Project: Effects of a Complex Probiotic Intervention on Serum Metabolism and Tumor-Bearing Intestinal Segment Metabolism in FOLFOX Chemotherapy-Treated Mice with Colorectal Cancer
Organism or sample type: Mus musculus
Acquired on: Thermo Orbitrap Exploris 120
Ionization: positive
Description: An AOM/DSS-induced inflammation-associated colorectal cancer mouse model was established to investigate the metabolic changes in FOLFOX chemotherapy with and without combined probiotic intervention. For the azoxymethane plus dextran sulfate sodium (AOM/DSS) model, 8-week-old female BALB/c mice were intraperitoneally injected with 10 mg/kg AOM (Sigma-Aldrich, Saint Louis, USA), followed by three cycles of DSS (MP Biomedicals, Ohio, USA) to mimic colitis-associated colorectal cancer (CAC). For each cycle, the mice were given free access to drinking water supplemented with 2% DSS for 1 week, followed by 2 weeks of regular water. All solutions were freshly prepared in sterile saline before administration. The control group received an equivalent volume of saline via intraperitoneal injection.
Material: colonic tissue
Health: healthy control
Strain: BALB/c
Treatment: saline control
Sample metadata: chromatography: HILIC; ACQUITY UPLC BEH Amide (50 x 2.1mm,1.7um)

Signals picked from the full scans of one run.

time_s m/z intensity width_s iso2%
219 246.011 4.4e5 3 -
219 409.245 4.3e5 2 -
219 140.002 4.1e5 14 -
219 206.019 3.9e5 3 -
219 329.218 2.8e5 5 -
219 173.092 2.4e5 3 -
219 151.061 2.2e5 13 -
219 362.096 1.8e6 3 -
219 132.102 1.6e6 6 -
220 161.130 3.4e6 3 -
221 1040.913 1.5e6 2 -
221 71.074 7.0e5 6 -
221 85.813 2.9e6 3 -
221 911.858 1.8e6 3 -
221 1051.898 1.3e6 3 -
221 88.497 1.3e6 3 -
221 397.646 1.1e6 3 -
221 797.304 1.1e6 3 -
222 762.272 3.7e6 3 -
222 88.256 3.2e6 3 -
222 783.300 1.9e6 3 -
222 740.288 1.8e6 3 -
222 124.998 1.8e6 6 -
222 240.100 1.7e6 5 -
222 71.073 1.6e6 6 -
222 86.096 1.5e6 5 -
222 98.986 1.5e6 6 -
222 98.983 1.1e6 5 -
222 86.098 7.5e5 6 -
222 88.367 7.1e5 3 -
223 283.111 3.2e6 5 -
223 522.204 2.7e6 3 -
223 262.103 3.2e6 3 -
223 264.040 1.3e6 7 -
223 225.100 1.1e6 5 -
223 166.064 8.2e5 6 -
224 244.094 1.8e6 5 -
224 688.223 1.7e6 3 -
224 441.140 1.2e6 3 -
224 227.081 9.5e5 4 -
224 185.077 8.0e5 7 -
224 167.010 7.6e5 3 -
225 136.064 3.6e6 3 -
225 258.061 3.3e6 6 -
225 195.003 3.1e6 4 -
225 1098.267 2.5e6 3 -
225 480.155 2.2e6 3 -
225 102.055 2.2e6 4 -
225 439.105 1.4e6 2 -
225 635.325 1.1e6 3 -
225 74.240 4.7e5 3 -
225 84.044 3.9e6 4 -
225 254.019 3.4e6 3 -
225 690.139 3.0e6 3 -
225 304.161 2.7e6 3 -
225 679.147 2.4e6 3 -
225 905.193 2.0e6 3 -
225 89.055 2.0e6 3 -
225 153.071 1.6e6 3 -
225 320.036 1.2e6 3 -
225 560.628 1.2e6 3 -
225 107.065 1.1e6 3 -
225 159.076 1.1e6 9 -
225 797.665 1.1e6 3 -
225 571.620 1.0e6 3 -
225 549.281 7.9e5 3 -
225 684.129 7.0e5 3 -
225 375.199 6.0e5 4 -
226 475.082 2.4e6 4 -
226 578.305 1.7e6 3 -
226 83.060 1.5e6 5 -
226 712.120 1.1e6 3 -
226 242.115 1.0e6 3 -
226 386.120 1.0e6 7 -
226 197.032 9.2e5 3 -
226 265.111 7.7e5 12 -
226 695.347 2.5e5 3 -
226 260.027 4.0e6 5 -
226 175.071 2.5e6 3 -
226 404.131 1.4e6 5 -
226 192.024 8.8e5 3 -
226 372.142 8.3e5 3 -
226 497.064 7.5e5 3 -
226 204.123 7.0e5 17 -
226 290.135 5.6e5 4 -
226 371.241 5.3e5 3 -
226 181.085 5.0e5 3 -
226 198.038 4.8e5 4 -
226 429.062 4.5e5 2 -
226 442.278 3.2e5 9 -
227 192.123 3.7e6 17 -
227 176.103 2.2e6 9 -
227 333.058 1.8e6 6 -
227 284.161 1.7e6 5 -
227 246.182 1.0e6 3 -
227 178.107 1.0e6 17 -
227 249.108 9.2e5 3 -
227 274.188 8.4e5 6 -
227 198.085 7.5e5 5 -
227 203.139 7.4e5 6 -
227 384.066 7.0e5 7 -
227 385.129 7.0e5 5 -
227 201.087 6.7e5 3 -
227 570.097 5.9e5 3 -
227 151.116 5.3e5 17 -
227 402.246 4.7e5 7 -
227 360.124 3.5e5 7 -
227 432.221 3.3e5 9 -
227 440.061 3.3e5 5 -
227 157.061 3.2e5 4 -
227 289.139 2.4e5 3 -
227 214.058 2.4e5 5 -
227 281.107 2.4e5 12 -
228 276.144 2.5e6 3 -
228 168.077 2.3e6 11 -
228 170.092 1.9e6 14 -
228 447.725 1.2e6 3 -
228 346.172 8.2e5 3 -
228 355.040 8.1e5 5 -
228 415.047 6.5e5 3 -
228 377.021 5.8e5 3 -
228 255.134 4.8e5 3 -
228 229.154 4.0e5 13 -
228 288.229 3.5e5 4 -
228 328.161 3.2e5 3 -
228 160.097 3.1e5 15 -
228 456.293 2.4e5 5 -
228 261.144 2.3e5 3 -
228 134.045 4.0e6 6 -
228 355.011 3.9e6 3 -
228 357.008 2.0e6 3 -
228 537.278 9.3e5 6 -
228 435.112 5.0e5 4 -
228 193.983 4.7e5 6 -
228 88.039 4.6e5 10 -
228 245.124 3.7e5 3 -
228 347.044 3.5e5 3 -
228 328.057 3.0e5 9 -
228 231.134 2.9e5 7 -
229 336.165 1.6e6 5 -
229 359.007 1.2e6 3 -
229 376.993 1.1e6 3 -
229 534.143 9.4e5 3 -
229 602.308 8.5e5 5 -
229 252.073 7.2e5 2 -
229 333.028 6.9e5 5 -
229 242.963 4.8e5 3 -
229 176.067 4.0e5 3 -
229 369.214 2.8e5 5 -
229 220.072 2.8e5 6 -
229 333.214 2.4e5 5 -
229 163.050 2.4e5 13 -
230 283.165 2.6e6 3 -
230 178.009 2.1e6 7 -
230 314.171 2.0e6 7 -
230 174.087 1.5e6 15 -
230 358.126 1.5e6 3 -
230 271.166 8.8e5 3 -
230 357.213 5.3e5 4 -
230 213.098 4.7e5 10 -
230 345.127 4.5e5 3 -
230 323.144 3.2e5 3 -
230 116.034 3.0e5 6 -
230 387.140 2.8e5 4 -
230 98.060 2.6e5 3 -
230 206.152 2.5e5 26 -
230 165.066 2.4e5 13 -
230 349.003 2.4e5 5 -
230 215.965 2.3e5 5 -
230 162.076 2.9e6 3 -
230 740.877 2.3e6 3 -
230 324.097 1.3e6 3 -
230 175.108 1.1e6 3 -
230 158.081 5.7e5 3 -
230 299.160 5.1e5 5 -
230 176.122 4.9e5 10 -
230 373.051 4.8e5 5 -
230 416.225 4.0e5 3 -
230 352.055 4.0e5 5 -
230 364.039 2.9e5 5 -
230 589.141 2.9e5 3 -
230 302.063 2.9e5 5 -
230 178.992 2.8e5 5 -
230 148.097 2.7e5 11 -
230 473.246 2.6e5 3 -
230 395.033 2.4e5 3 -
230 130.097 2.4e5 14 -
231 220.118 2.3e6 3 -
231 331.209 1.5e6 4 -
231 132.102 1.3e6 50 -
231 225.207 1.2e6 18 -
231 156.102 1.1e6 3 -
231 389.215 1.1e6 3 -
231 112.087 7.8e5 9 -
231 487.262 7.5e5 3 -
231 243.037 6.1e5 3 -
231 430.205 5.8e5 3 -
231 199.991 5.7e5 7 -
231 147.113 5.0e5 10 -
231 265.020 4.9e5 3 -
231 246.145 4.9e5 3 -
231 441.155 4.7e5 4 -
231 291.076 3.9e5 3 -
231 144.065 3.6e5 3 -
231 324.046 3.2e5 5 -
231 303.131 2.9e5 3 -
231 293.091 2.8e5 4 -
231 126.102 2.7e5 12 -
231 142.035 2.3e5 13 -
232 280.035 3.6e6 3 -
232 361.183 2.4e6 3 -
232 219.097 2.2e6 3 -
232 72.081 2.0e6 6 -
232 188.176 2.0e6 16 -
232 402.209 2.0e6 3 -
232 320.056 1.5e6 3 -
232 146.165 1.4e6 5 -
232 330.073 1.3e6 6 -
232 286.043 9.8e5 3 -
232 129.102 6.1e5 6 -
232 255.098 4.1e5 14 -
232 206.055 3.9e5 3 -
232 829.467 3.8e5 4 -
232 346.047 3.3e5 7 -
232 347.192 3.0e5 3 -
232 284.052 2.7e5 5 -
232 164.082 2.5e5 9 -
232 235.128 2.4e5 5 -
232 287.171 3.3e6 3 -
232 91.050 2.0e6 13 -
232 276.155 1.5e6 3 -
232 89.107 1.4e6 5 -
232 270.145 1.3e6 8 -
232 401.214 9.1e5 4 -
232 266.123 7.4e5 6 -
232 370.052 6.4e5 4 -
232 417.246 5.1e5 5 -
232 140.002 4.8e5 15 -
232 88.112 4.6e5 49 -
232 181.028 4.2e5 13 -
232 392.034 4.0e5 3 -
232 157.083 3.5e5 9 -
232 361.220 3.5e5 6 -
232 208.118 3.4e5 11 -
232 84.081 3.4e5 8 -
232 107.967 2.9e5 5 -
232 172.072 2.8e5 3 -
232 274.068 2.8e5 3 -
232 140.118 2.5e5 49 -
232 191.139 2.5e5 13 -
233 200.032 4.0e6 3 -
233 213.027 2.4e6 3 -
233 222.014 1.7e6 3 -
233 272.172 1.6e6 3 -
233 243.996 1.3e6 3 -
233 278.077 9.2e5 4 -
233 122.081 6.4e5 12 -
233 294.051 4.3e5 5 -
233 347.203 4.0e5 11 -
233 316.187 2.9e5 3 -
234 110.071 7.0e5 12 -
234 375.188 5.6e5 3 -
234 272.161 4.5e5 5 -
234 296.087 4.0e5 5 -
234 321.673 3.2e5 7 -
234 496.324 2.7e5 3 -
234 304.017 2.6e6 3 -
234 235.092 2.3e6 3 -
234 285.119 1.9e6 3 -
234 563.063 1.8e6 3 -
234 293.044 1.3e6 3 -
234 332.052 1.2e6 3 -
234 319.991 1.1e6 3 -
234 120.065 9.6e5 13 -
234 316.151 7.9e5 3 -
234 203.150 7.1e5 14 -
234 579.037 6.1e5 3 -
234 227.043 5.4e5 3 -
234 269.150 4.8e5 3 -
234 607.116 4.8e5 2 -
234 325.999 4.0e5 3 -
234 585.045 3.9e5 3 -
234 403.230 3.9e5 3 -
234 352.083 3.7e5 3 -
234 341.973 3.2e5 3 -
234 377.215 3.2e5 5 -
234 288.119 3.0e5 5 -
234 388.231 2.4e5 13 -
235 242.042 3.8e6 3 -
235 298.009 3.7e6 4 8
235 106.050 3.5e6 4 -
235 173.021 2.1e6 4 -
235 778.145 1.9e6 3 -
235 217.082 1.7e6 3 -
235 800.126 1.5e6 3 -
235 205.118 1.2e6 3 -
235 389.178 1.1e6 3 -
235 322.150 6.9e5 9 -
235 557.055 6.1e5 3 -
235 98.984 4.8e5 4 -
235 218.077 4.6e5 3 -
235 259.093 4.5e5 3 -
235 474.267 4.1e5 3 -
235 188.092 3.4e5 3 -
235 334.072 3.3e5 3 -
235 364.026 3.0e5 3 -
235 567.137 2.9e5 3 -
235 334.173 2.7e5 3 -
236 243.109 2.1e6 3 -
236 288.065 1.4e6 5 -
236 598.306 6.8e5 5 -
236 343.234 6.1e5 5 -
236 342.166 6.1e5 3 -
236 272.124 5.3e5 3 -
236 487.073 5.1e5 3 -
236 249.107 3.6e5 5 -
236 381.213 3.6e5 7 -
236 231.108 3.5e5 5 -
236 582.148 3.4e5 4 -
236 221.077 3.4e5 3 -
236 359.104 3.3e5 3 -
236 793.949 3.3e5 3 -
236 290.208 2.7e5 3 -
236 530.305 2.7e5 3 -
236 372.198 2.3e5 3 -
236 355.092 4.0e6 3 -
236 682.089 2.3e6 3 -
236 439.017 2.2e6 3 -
236 323.102 1.9e6 4 -
236 258.095 1.9e6 6 -
236 300.156 1.7e6 4 -
236 228.027 1.6e6 5 -
236 322.071 1.4e6 5 -
236 445.025 1.2e6 3 -
236 417.210 1.0e6 3 -
236 262.103 1.0e6 5 -
236 309.129 8.8e5 3 -
236 628.080 8.6e5 3 -
236 249.120 7.9e5 4 -
236 222.097 6.9e5 5 -
236 704.071 6.7e5 3 -
236 472.240 6.2e5 3 -
236 258.086 5.7e5 5 -
236 351.096 5.1e5 3 -
236 338.145 4.9e5 5 -
236 815.451 4.9e5 3 -
236 411.745 3.9e5 5 -
236 210.016 3.8e5 4 -
236 373.172 2.5e5 3 -
236 570.336 2.4e5 3 -
236 371.192 2.2e5 6 -
237 205.082 3.7e6 4 -
237 430.704 1.9e6 3 -
237 447.220 1.0e6 3 -
237 302.134 8.9e5 3 -
237 286.139 7.7e5 3 -
237 349.099 6.7e5 3 -
237 250.009 6.4e5 4 -
237 391.194 5.1e5 3 -
237 188.055 4.4e5 3 -
237 210.134 4.0e5 4 -
237 419.188 3.6e5 3 -
237 377.073 3.5e5 4 -
237 411.224 3.4e5 6 -
237 304.060 3.0e5 6 -
237 191.103 2.7e5 5 -
237 826.442 2.7e5 3 -
238 231.098 2.6e6 3 -
238 303.177 2.0e6 3 -
238 345.084 1.8e6 4 -
238 591.276 1.1e6 3 -
238 537.143 9.2e5 2 -
238 361.058 8.7e5 3 -
238 246.145 8.2e5 3 -
238 343.209 8.1e5 6 -
238 367.198 8.1e5 6 -
238 262.176 8.0e5 2 -
238 341.182 6.9e5 9 -
238 128.070 6.4e5 47 -
238 418.241 6.3e5 3 -
238 1041.520 5.8e5 3 -
238 387.153 4.6e5 3 -
238 280.139 4.5e5 3 -
238 129.066 3.8e5 13 -
238 373.219 3.8e5 3 -
238 209.128 3.6e5 4 -
238 132.066 3.2e5 12 -
238 331.111 3.1e5 4 -
238 271.103 3.1e5 4 -
238 357.177 3.1e5 4 -
238 367.066 2.9e5 3 -
238 629.825 2.6e5 5 -
238 229.118 2.2e6 3 -
238 369.035 1.7e6 3 -
238 309.014 1.7e6 4 -
238 247.094 1.5e6 5 -
238 351.024 6.6e5 3 -
238 391.017 6.6e5 3 -
238 272.088 5.8e5 4 -
238 401.984 5.5e5 2 -
